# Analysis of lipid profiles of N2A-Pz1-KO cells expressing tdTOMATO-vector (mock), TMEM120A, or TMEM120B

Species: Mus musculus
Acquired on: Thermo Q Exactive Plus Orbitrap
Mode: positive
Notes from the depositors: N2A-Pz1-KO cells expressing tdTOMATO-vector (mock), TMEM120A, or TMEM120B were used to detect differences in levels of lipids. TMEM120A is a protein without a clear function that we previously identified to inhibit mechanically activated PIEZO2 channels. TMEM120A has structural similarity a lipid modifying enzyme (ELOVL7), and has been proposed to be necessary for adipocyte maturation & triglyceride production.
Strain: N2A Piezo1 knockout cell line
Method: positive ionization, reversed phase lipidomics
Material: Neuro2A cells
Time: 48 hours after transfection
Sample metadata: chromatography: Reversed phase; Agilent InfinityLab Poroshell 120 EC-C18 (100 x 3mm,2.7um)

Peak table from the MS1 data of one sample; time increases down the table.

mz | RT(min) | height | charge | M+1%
518.3234 | 8.72 | 6.5e5 | - | -
319.2236 | 8.72 | 5.6e5 | 1 | 24
512.4151 | 8.72 | 5.4e5 | - | -
494.3043 | 8.72 | 2.6e5 | - | -
499.2853 | 8.72 | 2.4e5 | - | -
402.3571 | 8.74 | 1.0e6 | 1 | 27
363.2886 | 8.74 | 5.3e5 | 1 | 23
257.2106 | 8.74 | 2.1e5 | - | -
435.2499 | 8.74 | 2.1e5 | 1 | 38
293.2079 | 8.75 | 4.9e5 | - | -
322.2946 | 8.75 | 4.4e5 | - | -
598.3072 | 8.75 | 1.7e5 | - | -
498.2818 | 8.76 | 9.7e5 | - | -
634.4515 | 8.76 | 9.5e5 | 1 | 42
372.3466 | 8.76 | 9.1e5 | 1 | 23
548.2976 | 8.76 | 8.9e5 | 1 | 30
356.2789 | 8.76 | 2.8e5 | - | -
552.2926 | 8.76 | 2.4e5 | - | -
400.3052 | 8.76 | 2.0e5 | - | -
655.3148 | 8.78 | 1.2e6 | 1 | 35
459.2498 | 8.78 | 2.7e5 | 1 | 33
311.2575 | 8.79 | 5.8e5 | 1 | 24
672.3416 | 8.79 | 3.6e5 | 1 | 47
278.2685 | 8.79 | 3.2e5 | - | -
519.3268 | 8.79 | 2.0e5 | - | -
242.2837 | 8.79 | 1.8e5 | - | -
468.3888 | 8.80 | 6.5e5 | 1 | 26
522.2585 | 8.80 | 6.2e5 | 1 | 29
261.2419 | 8.80 | 3.9e5 | - | -
253.2157 | 8.80 | 3.6e5 | - | -
350.2895 | 8.80 | 1.9e5 | - | -
590.4254 | 8.82 | 1.2e6 | 1 | 36
485.2869 | 8.82 | 7.6e5 | 1 | 26
360.3619 | 8.82 | 3.7e5 | 1 | 32
467.2764 | 8.82 | 3.6e5 | - | -
494.3427 | 8.82 | 3.2e5 | - | -
577.3832 | 8.82 | 2.5e5 | - | -
356.3517 | 8.83 | 5.8e5 | - | -
414.3573 | 8.83 | 1.9e5 | - | -
312.3255 | 8.83 | 1.9e5 | - | -
342.3361 | 8.83 | 1.8e5 | - | -
623.3182 | 8.85 | 1.3e6 | 1 | 33
616.3447 | 8.85 | 7.3e5 | 1 | 30
258.2423 | 8.85 | 6.4e5 | 1 | 22
201.1634 | 8.85 | 4.7e5 | - | -
732.5455 | 8.85 | 4.0e5 | 1 | 49
645.3001 | 8.85 | 2.9e5 | - | -
689.5228 | 8.85 | 2.7e5 | - | -
312.2527 | 8.86 | 1.5e6 | 1 | 19
605.3077 | 8.86 | 9.8e5 | 1 | 34
424.3626 | 8.86 | 5.5e5 | 1 | 32
219.1740 | 8.86 | 5.4e5 | 1 | 20
640.3449 | 8.86 | 4.3e5 | - | -
295.2265 | 8.86 | 3.8e5 | - | -
643.2823 | 8.86 | 2.8e5 | - | -
340.2842 | 8.86 | 2.2e5 | - | -
292.2476 | 8.86 | 1.9e5 | - | -
237.1845 | 8.86 | 1.8e5 | - | -
277.2159 | 8.87 | 1.8e5 | - | -
317.2081 | 8.89 | 5.3e5 | 1 | 21
532.2795 | 8.89 | 2.9e5 | - | -
498.2584 | 8.89 | 2.0e5 | - | -
252.1590 | 8.89 | 2.0e5 | - | -
295.2234 | 8.89 | 1.9e5 | - | -
295.1873 | 8.89 | 1.8e5 | - | -
290.2320 | 8.89 | 1.8e5 | - | -
688.5194 | 8.90 | 6.3e5 | - | -
235.1688 | 8.90 | 3.3e5 | - | -
488.3249 | 8.90 | 2.1e5 | - | -
434.2659 | 8.90 | 1.9e5 | - | -
339.1951 | 8.90 | 1.7e5 | - | -
546.3994 | 8.92 | 1.3e6 | 1 | 34
273.2055 | 8.92 | 7.1e5 | 1 | 20
570.3758 | 8.92 | 5.2e5 | 1 | 26
454.3285 | 8.93 | 1.3e6 | 1 | 23
470.2449 | 8.93 | 7.5e5 | - | -
448.2902 | 8.93 | 5.2e5 | 1 | 29
358.2405 | 8.93 | 3.0e5 | - | -
444.2984 | 8.93 | 1.7e5 | - | -
644.4934 | 8.94 | 8.7e5 | 1 | 36
329.2106 | 8.94 | 3.4e5 | - | -
239.2364 | 8.94 | 2.1e5 | - | -
369.1244 | 8.96 | 1.5e6 | 1 | 20
425.2139 | 8.96 | 1.0e6 | 1 | 17
456.2292 | 8.96 | 7.5e5 | 1 | 36
380.3364 | 8.96 | 4.4e5 | 1 | 27
329.1590 | 8.96 | 3.6e5 | - | -
386.1509 | 8.96 | 2.7e5 | - | -
556.2871 | 8.96 | 2.0e5 | - | -
504.3523 | 8.97 | 1.5e6 | 1 | 31
209.1897 | 8.97 | 6.0e5 | 1 | 17
411.2500 | 8.97 | 4.6e5 | - | -
428.2766 | 8.97 | 3.7e5 | - | -
476.3212 | 8.97 | 2.5e5 | - | -
476.3109 | 8.97 | 2.4e5 | - | -
471.2484 | 8.97 | 2.4e5 | - | -
259.2264 | 8.97 | 1.9e5 | - | -
502.3729 | 8.99 | 1.3e6 | 1 | 29
504.3055 | 8.99 | 1.2e6 | 1 | 24
570.4568 | 8.99 | 3.8e5 | 1 | 35
366.3208 | 8.99 | 2.6e5 | - | -
518.3465 | 8.99 | 2.4e5 | 1 | 30
493.2920 | 9.00 | 1.1e6 | 1 | 29
346.3310 | 9.00 | 8.0e5 | 1 | 26
528.3653 | 9.00 | 6.0e5 | 1 | 26
533.2842 | 9.00 | 4.0e5 | 1 | 27
496.2405 | 9.00 | 2.9e5 | - | -
393.2393 | 9.01 | 7.4e5 | - | -
313.2731 | 9.01 | 7.4e5 | - | -
281.2081 | 9.01 | 6.8e5 | - | -
834.6134 | 9.01 | 2.6e5 | 1 | 44
528.3289 | 9.01 | 2.5e5 | 1 | 30
475.2812 | 9.01 | 2.3e5 | - | -
600.4673 | 9.03 | 1.0e6 | 1 | 33
559.3234 | 9.03 | 2.9e5 | - | -
304.2840 | 9.04 | 2.4e5 | - | -
484.3028 | 9.04 | 2.1e5 | - | -
261.1845 | 9.04 | 2.1e5 | - | -
313.1540 | 9.04 | 1.8e5 | - | -
365.3044 | 9.05 | 5.0e5 | 1 | 21
790.5873 | 9.05 | 4.6e5 | 1 | 48
430.4249 | 9.05 | 3.3e5 | - | -
336.3102 | 9.05 | 3.2e5 | - | -
286.3098 | 9.05 | 2.7e5 | - | -
626.4017 | 9.05 | 1.9e5 | - | -
550.3472 | 9.05 | 1.8e5 | - | -
556.4412 | 9.07 | 1.1e6 | 1 | 36
574.3133 | 9.07 | 6.7e5 | 1 | 34
526.4306 | 9.07 | 5.6e5 | 1 | 38
345.2266 | 9.07 | 1.8e5 | - | -
953.5613 | 9.07 | 1.8e5 | - | -
458.3469 | 9.08 | 1.0e6 | 1 | 31
361.2731 | 9.08 | 5.9e5 | 1 | 24
332.2789 | 9.08 | 5.2e5 | - | -
428.3729 | 9.08 | 4.7e5 | 1 | 35
337.2731 | 9.08 | 4.5e5 | 1 | 26
284.0446 | 9.08 | 3.0e5 | - | -
746.5612 | 9.10 | 7.6e5 | 1 | 43
200.1723 | 9.10 | 5.0e5 | - | -
424.3416 | 9.10 | 2.7e5 | - | -
223.2052 | 9.10 | 2.1e5 | - | -
590.3209 | 9.11 | 7.8e5 | 1 | 36
301.2368 | 9.11 | 6.0e5 | - | -
374.3259 | 9.11 | 3.8e5 | 1 | 27
440.2767 | 9.11 | 2.2e5 | - | -
642.3604 | 9.11 | 2.1e5 | - | -
430.4057 | 9.11 | 2.0e5 | - | -
309.2030 | 9.12 | 1.3e6 | 1 | 17
267.2286 | 9.12 | 4.1e5 | - | -
353.2655 | 9.12 | 2.8e5 | - | -
318.2634 | 9.12 | 2.7e5 | - | -
301.2157 | 9.12 | 2.2e5 | - | -
323.2187 | 9.14 | 7.2e5 | - | -
482.4045 | 9.14 | 7.2e5 | 1 | 26
455.3489 | 9.14 | 5.6e5 | 1 | 27
282.0475 | 9.14 | 4.5e5 | - | -
383.3301 | 9.14 | 2.8e5 | 1 | 28
305.2680 | 9.14 | 2.6e5 | - | -
585.3390 | 9.15 | 6.4e5 | 1 | 37
388.3415 | 9.15 | 2.5e5 | - | -
647.3158 | 9.15 | 2.4e5 | 1 | 37
310.2371 | 9.17 | 5.9e5 | 1 | 22
703.5384 | 9.17 | 4.5e5 | 1 | 34
297.2422 | 9.17 | 2.3e5 | - | -
512.4151 | 9.18 | 1.3e6 | 1 | 30
625.3340 | 9.18 | 1.3e6 | 1 | 33
607.3233 | 9.18 | 9.2e5 | 1 | 37
319.1899 | 9.18 | 2.6e5 | - | -
414.3208 | 9.19 | 7.3e5 | 1 | 25
311.2938 | 9.19 | 2.5e5 | - | -
463.1303 | 9.19 | 2.2e5 | - | -
346.2946 | 9.19 | 1.8e5 | - | -
461.2656 | 9.19 | 1.8e5 | - | -
437.2657 | 9.21 | 1.7e6 | 1 | 23
702.5351 | 9.21 | 1.1e6 | - | -
530.3213 | 9.21 | 9.0e5 | - | -
419.2551 | 9.21 | 7.3e5 | - | -
444.3677 | 9.21 | 5.4e5 | 1 | 35
502.2723 | 9.21 | 4.3e5 | - | -
457.2326 | 9.21 | 2.4e5 | - | -
550.3132 | 9.22 | 5.4e5 | 1 | 37
1025.5592 | 9.22 | 2.9e5 | - | -
1001.5592 | 9.22 | 2.5e5 | 1 | 63
323.2549 | 9.22 | 1.9e5 | - | -
484.3990 | 9.22 | 1.8e5 | - | -
275.2576 | 9.22 | 1.7e5 | - | -
272.2579 | 9.23 | 1.8e6 | 1 | 18
1003.5772 | 9.23 | 1.1e6 | 1 | 58
979.5772 | 9.23 | 9.1e5 | 1 | 59
1027.5778 | 9.23 | 5.0e5 | 1 | 46
261.2420 | 9.23 | 4.9e5 | 1 | 26
376.3416 | 9.23 | 4.7e5 | - | -
294.2398 | 9.23 | 4.1e5 | - | -
328.3205 | 9.23 | 3.4e5 | - | -
955.5773 | 9.23 | 2.3e5 | - | -
386.3794 | 9.23 | 2.1e5 | - | -
439.3817 | 9.23 | 1.9e5 | - | -
540.2481 | 9.23 | 1.8e5 | - | -
658.5090 | 9.25 | 1.5e6 | 1 | 38
468.3891 | 9.25 | 1.4e6 | 1 | 24
312.3618 | 9.25 | 8.6e5 | 1 | 21
480.3442 | 9.25 | 7.8e5 | 1 | 29
311.2186 | 9.25 | 5.1e5 | - | -
546.2560 | 9.25 | 4.4e5 | - | -
556.2112 | 9.25 | 2.0e5 | - | -
560.4148 | 9.25 | 1.9e5 | - | -
603.4125 | 9.25 | 1.8e5 | - | -
394.2430 | 9.26 | 7.6e5 | - | -
372.3466 | 9.26 | 4.0e5 | 1 | 28
610.3705 | 9.26 | 2.2e5 | - | -
438.3783 | 9.28 | 6.8e5 | - | -
402.3744 | 9.28 | 4.2e5 | 1 | 34
278.2685 | 9.28 | 3.2e5 | - | -
1026.5622 | 9.28 | 1.9e5 | - | -
420.2585 | 9.28 | 1.9e5 | - | -
370.2946 | 9.29 | 6.1e5 | - | -
321.2394 | 9.29 | 5.1e5 | - | -
624.3862 | 9.29 | 4.5e5 | 1 | 34
307.2666 | 9.29 | 3.8e5 | - | -
399.1984 | 9.29 | 3.3e5 | - | -
334.2946 | 9.29 | 2.6e5 | - | -
502.3393 | 9.29 | 2.1e5 | - | -
440.3729 | 9.29 | 1.9e5 | - | -
339.2500 | 9.29 | 1.8e5 | - | -
580.3600 | 9.29 | 1.8e5 | - | -
458.3144 | 9.29 | 1.8e5 | - | -
253.2158 | 9.30 | 4.9e5 | 1 | 23
1029.5915 | 9.30 | 1.8e5 | - | -
614.4827 | 9.32 | 1.7e6 | 1 | 35
490.2922 | 9.32 | 8.8e5 | 1 | 23
330.2997 | 9.32 | 3.4e5 | 1 | 28
588.4684 | 9.32 | 3.3e5 | - | -
227.0770 | 9.32 | 2.9e5 | - | -
574.4529 | 9.33 | 6.3e5 | 1 | 37
488.2743 | 9.33 | 2.2e5 | - | -
592.3366 | 9.35 | 8.7e5 | 1 | 30
509.3304 | 9.35 | 3.5e5 | - | -
338.2319 | 9.35 | 3.4e5 | - | -
424.3625 | 9.36 | 1.4e6 | 1 | 27
399.3575 | 9.36 | 4.5e5 | - | -
343.1900 | 9.36 | 3.1e5 | - | -
496.3546 | 9.36 | 2.9e5 | - | -
554.3807 | 9.36 | 2.6e5 | - | -
398.2740 | 9.36 | 2.6e5 | - | -
344.3153 | 9.36 | 2.5e5 | - | -
314.3410 | 9.37 | 6.2e5 | 1 | 28
468.3445 | 9.37 | 3.8e5 | 1 | 44
1019.6057 | 9.37 | 3.6e5 | 1 | 53
321.2055 | 9.37 | 1.9e5 | - | -
471.3073 | 9.37 | 1.8e5 | - | -
326.2683 | 9.39 | 9.1e5 | - | -
600.3230 | 9.39 | 3.6e5 | - | -
594.3755 | 9.39 | 3.0e5 | - | -
233.1532 | 9.39 | 2.9e5 | - | -
995.6057 | 9.39 | 2.1e5 | - | -
598.3707 | 9.39 | 2.0e5 | - | -
570.4566 | 9.40 | 1.7e6 | 1 | 30
394.3521 | 9.40 | 5.3e5 | 1 | 42
610.2789 | 9.40 | 3.7e5 | 1 | 34
478.3209 | 9.40 | 2.4e5 | - | -
973.6240 | 9.40 | 2.1e5 | 1 | 53
603.2981 | 9.40 | 1.7e5 | - | -
779.4958 | 9.40 | 1.7e5 | - | -
1013.6523 | 9.41 | 1.1e6 | 1 | 50
1021.6211 | 9.41 | 3.8e5 | 1 | 80
531.3288 | 9.41 | 3.5e5 | 2 | 75
999.6380 | 9.41 | 3.2e5 | 1 | 76
597.4589 | 9.41 | 3.1e5 | - | -
397.2707 | 9.43 | 1.2e6 | - | -
623.3156 | 9.43 | 1.0e6 | 1 | 33
534.2947 | 9.43 | 1.0e6 | 1 | 31
554.3918 | 9.43 | 4.4e5 | 1 | 38
778.9946 | 9.43 | 4.3e5 | - | -
652.4171 | 9.43 | 3.2e5 | 1 | 43
792.0025 | 9.43 | 2.6e5 | 2 | 99
414.3571 | 9.43 | 2.4e5 | - | -
327.2717 | 9.43 | 2.4e5 | - | -
1024.7298 | 9.43 | 2.1e5 | 1 | 54
1039.6680 | 9.44 | 1.5e6 | 1 | 45
293.2469 | 9.44 | 4.0e5 | 1 | 30
1045.7083 | 9.44 | 4.0e5 | 1 | 41
618.3601 | 9.44 | 3.8e5 | - | -
1066.6873 | 9.44 | 3.5e5 | - | -
372.2161 | 9.44 | 3.2e5 | - | -
478.3281 | 9.44 | 3.1e5 | - | -
663.5214 | 9.44 | 3.0e5 | - | -
355.1897 | 9.44 | 2.7e5 | - | -
479.3316 | 9.44 | 2.3e5 | - | -
250.2136 | 9.44 | 2.1e5 | - | -
518.3420 | 9.44 | 1.7e5 | - | -
475.2966 | 9.46 | 1.7e6 | 1 | 33
341.3045 | 9.46 | 8.3e5 | 1 | 23
336.3253 | 9.46 | 5.6e5 | - | -
562.4012 | 9.46 | 5.6e5 | 1 | 44
1045.6208 | 9.46 | 4.3e5 | 1 | 47
496.3713 | 9.46 | 2.5e5 | - | -
331.2237 | 9.46 | 2.1e5 | - | -
450.4148 | 9.46 | 1.8e5 | - | -
550.2895 | 9.47 | 1.3e6 | 1 | 32
496.3218 | 9.47 | 1.0e6 | - | -
492.3233 | 9.47 | 9.7e5 | 1 | 43
350.3258 | 9.47 | 6.5e5 | - | -
363.3096 | 9.47 | 3.1e5 | - | -
1049.6543 | 9.47 | 3.1e5 | 1 | 64
385.2916 | 9.47 | 3.0e5 | - | -
333.2992 | 9.47 | 2.3e5 | - | -
518.3011 | 9.47 | 1.9e5 | - | -
380.3362 | 9.48 | 1.3e6 | 1 | 24
588.3433 | 9.48 | 4.7e5 | - | -
470.3830 | 9.48 | 2.8e5 | - | -
724.4740 | 9.48 | 2.5e5 | - | -
497.3620 | 9.48 | 2.4e5 | - | -
649.5059 | 9.48 | 2.3e5 | - | -
526.4303 | 9.50 | 1.7e6 | 1 | 30
520.3276 | 9.50 | 1.2e6 | - | -
576.4163 | 9.50 | 5.1e5 | - | -
556.3232 | 9.50 | 3.4e5 | 1 | 43
548.2952 | 9.51 | 7.2e5 | 1 | 32
231.1375 | 9.51 | 5.2e5 | - | -
344.3516 | 9.51 | 3.6e5 | - | -
284.3305 | 9.51 | 3.5e5 | - | -
361.2336 | 9.51 | 3.2e5 | - | -
756.4644 | 9.51 | 2.1e5 | - | -
543.5089 | 9.51 | 2.1e5 | - | -
848.6290 | 9.51 | 1.9e5 | - | -
398.2319 | 9.53 | 9.6e5 | - | -
476.2749 | 9.53 | 4.4e5 | - | -
608.3911 | 9.53 | 2.9e5 | - | -
353.2639 | 9.53 | 2.5e5 | - | -
576.3290 | 9.53 | 2.4e5 | - | -
464.4301 | 9.53 | 2.1e5 | - | -
384.2162 | 9.53 | 1.9e5 | - | -
650.4016 | 9.54 | 2.3e5 | - | -
635.4100 | 9.54 | 2.0e5 | - | -
524.3141 | 9.54 | 1.8e5 | - | -
400.3778 | 9.55 | 1.5e6 | 1 | 21
440.2789 | 9.55 | 9.9e5 | 1 | 29
299.2575 | 9.55 | 6.6e5 | 1 | 30
975.6393 | 9.55 | 6.5e5 | 1 | 57
997.6214 | 9.55 | 5.6e5 | 1 | 63
480.2869 | 9.55 | 5.4e5 | - | -
1007.6080 | 9.55 | 4.4e5 | 1 | 84
267.2313 | 9.55 | 3.0e5 | - | -
278.2473 | 9.55 | 2.7e5 | - | -
577.4201 | 9.55 | 2.5e5 | - | -
396.3466 | 9.55 | 2.2e5 | - | -
842.5867 | 9.55 | 2.2e5 | - | -
1005.6136 | 9.55 | 2.1e5 | - | -
235.2051 | 9.55 | 2.0e5 | - | -
474.3953 | 9.55 | 2.0e5 | - | -
353.1741 | 9.57 | 1.8e6 | 1 | 28
534.3547 | 9.57 | 5.6e5 | - | -
287.2363 | 9.57 | 5.4e5 | - | -
804.6030 | 9.57 | 3.1e5 | 1 | 39
399.2354 | 9.57 | 2.4e5 | - | -
540.3286 | 9.57 | 2.0e5 | - | -
594.2481 | 9.57 | 1.9e5 | - | -
391.1299 | 9.57 | 1.9e5 | - | -
270.2503 | 9.57 | 1.8e5 | - | -
351.3291 | 9.57 | 1.8e5 | - | -
522.3327 | 9.58 | 1.1e6 | 1 | 19
480.2880 | 9.58 | 5.7e5 | - | -
319.2837 | 9.58 | 5.5e5 | - | -
688.4147 | 9.58 | 3.1e5 | - | -
933.5923 | 9.58 | 2.2e5 | - | -
1080.6334 | 9.58 | 2.2e5 | - | -
957.5921 | 9.58 | 2.1e5 | - | -
386.3622 | 9.58 | 1.9e5 | - | -
792.4626 | 9.58 | 1.9e5 | - | -
666.4329 | 9.59 | 1.1e6 | 1 | 37
513.3185 | 9.59 | 7.0e5 | - | -
609.3383 | 9.59 | 4.4e5 | 1 | 38
316.2840 | 9.59 | 3.2e5 | - | -
634.4067 | 9.59 | 2.9e5 | - | -
1024.7302 | 9.59 | 2.3e5 | 1 | 65
452.3727 | 9.59 | 2.1e5 | - | -
668.4489 | 9.61 | 9.2e5 | 1 | 33
480.3262 | 9.61 | 4.6e5 | - | -
341.2656 | 9.61 | 4.2e5 | - | -
504.3357 | 9.61 | 3.7e5 | - | -
423.2863 | 9.61 | 3.4e5 | - | -
623.4745 | 9.61 | 3.3e5 | 1 | 51
368.3153 | 9.61 | 3.2e5 | - | -
363.2886 | 9.61 | 3.1e5 | - | -
691.3134 | 9.61 | 2.1e5 | - | -
1071.6362 | 9.61 | 2.1e5 | - | -
354.2577 | 9.61 | 2.1e5 | - | -
336.3101 | 9.62 | 1.2e6 | 1 | 25
1050.7458 | 9.62 | 1.1e6 | 1 | 56
1025.6551 | 9.62 | 6.7e5 | 1 | 48
580.4074 | 9.62 | 6.5e5 | 1 | 25
340.2921 | 9.62 | 5.9e5 | - | -
627.3504 | 9.62 | 5.6e5 | - | -
352.2606 | 9.62 | 5.2e5 | - | -
1047.6373 | 9.62 | 4.1e5 | 1 | 59
495.3077 | 9.62 | 3.8e5 | - | -
494.3595 | 9.62 | 3.2e5 | - | -
521.9745 | 9.62 | 2.0e5 | - | -
528.3917 | 9.64 | 1.4e6 | - | -
303.2524 | 9.64 | 8.6e5 | - | -
